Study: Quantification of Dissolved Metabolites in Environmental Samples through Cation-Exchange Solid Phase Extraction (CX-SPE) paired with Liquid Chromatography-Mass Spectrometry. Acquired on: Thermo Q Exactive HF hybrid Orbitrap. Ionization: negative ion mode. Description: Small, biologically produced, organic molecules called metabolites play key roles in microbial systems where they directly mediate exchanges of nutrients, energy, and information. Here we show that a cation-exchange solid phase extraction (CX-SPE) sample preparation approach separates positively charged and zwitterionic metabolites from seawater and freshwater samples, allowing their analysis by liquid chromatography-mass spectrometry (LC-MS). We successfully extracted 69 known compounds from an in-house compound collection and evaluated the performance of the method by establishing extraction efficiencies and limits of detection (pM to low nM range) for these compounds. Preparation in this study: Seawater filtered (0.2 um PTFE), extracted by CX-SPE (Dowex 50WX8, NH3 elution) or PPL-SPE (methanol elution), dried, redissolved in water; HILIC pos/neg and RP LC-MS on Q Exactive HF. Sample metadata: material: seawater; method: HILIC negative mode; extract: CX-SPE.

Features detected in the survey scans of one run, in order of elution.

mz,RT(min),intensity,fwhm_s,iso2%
93.018,2.23,9.4e4,4,-
192.043,2.23,8.9e4,4,-
229.051,2.23,7.9e4,5,-
261.135,2.23,7.6e4,4,-
152.071,2.23,7.3e4,29,-
238.128,2.23,7.2e4,35,-
217.108,2.23,7.1e4,11,-
106.980,2.23,5.9e4,8,-
205.051,2.23,5.8e4,13,-
222.078,2.23,5.5e4,10,-
116.071,2.23,5.4e4,7,-
149.076,2.23,4.6e4,4,-
168.066,2.23,4.5e4,20,-
221.082,2.23,3.8e4,6,-
178.087,2.23,3.7e4,7,-
131.071,2.25,3.3e5,4,-
226.109,2.25,3.1e5,5,-
127.039,2.25,2.7e5,4,-
113.023,2.25,2.5e5,4,-
192.066,2.25,2.5e5,4,-
172.097,2.25,2.2e5,4,-
123.044,2.25,2.2e5,5,-
150.055,2.25,2.0e5,4,-
141.055,2.25,1.8e5,5,-
119.024,2.25,1.7e5,10,-
136.040,2.25,1.6e5,7,-
127.076,2.25,1.6e5,10,-
200.129,2.25,1.6e5,4,-
113.060,2.25,1.5e5,7,-
139.092,2.25,1.5e5,4,-
233.103,2.25,1.5e5,3,-
166.081,2.25,1.5e5,4,-
185.045,2.25,1.4e5,7,-
168.030,2.25,1.4e5,10,-
201.078,2.25,1.4e5,25,-
178.051,2.25,1.4e5,4,-
125.060,2.25,1.3e5,4,-
158.082,2.25,1.3e5,4,-
128.585,2.25,1.3e5,3,-
211.098,2.25,1.3e5,5,-
